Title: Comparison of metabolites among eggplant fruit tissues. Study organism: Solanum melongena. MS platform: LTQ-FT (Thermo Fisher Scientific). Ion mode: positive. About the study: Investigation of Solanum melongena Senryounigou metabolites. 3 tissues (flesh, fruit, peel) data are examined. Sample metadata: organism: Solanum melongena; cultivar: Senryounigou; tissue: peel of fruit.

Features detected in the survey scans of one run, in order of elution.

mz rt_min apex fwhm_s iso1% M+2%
871.574 52.93 2.2e4 281 - -
235.180 52.98 1.5e4 43 3 -
873.581 52.98 5.9e3 160 - -
872.577 53.12 1.6e4 290 - -
235.180 53.99 1.3e4 46 15 -
282.279 54.04 1.5e4 19 20 -
1123.704 54.08 7.8e3 37 - -
1123.676 54.17 2.3e4 609 64 -
235.180 54.46 1.2e4 26 - -
714.552 54.69 1.5e4 40 55 13
235.180 54.69 1.4e4 31 12 -
380.032 54.69 7.3e3 54 - -
885.553 54.69 6.3e3 98 55 21
1132.740 54.74 1.5e4 74 83 33
793.566 54.74 4.7e3 43 - -
775.536 54.93 4.6e3 37 48 -
613.483 54.97 1.6e4 37 37 7
792.563 55.07 6.8e3 45 - -
235.180 55.41 1.3e4 38 14 -
1123.706 55.50 5.0e3 135 84 32
378.035 55.55 1.1e4 81 - -
235.180 56.13 1.3e4 74 - -
1125.683 56.23 4.9e3 612 - -
568.428 56.52 5.3e3 26 26 -
551.425 56.57 7.6e3 20 57 -
714.552 56.62 1.5e4 20 54 13
1139.653 56.66 3.6e4 11 66 26
1139.615 56.66 5.3e3 90 78 -
380.032 56.89 6.3e3 115 - -
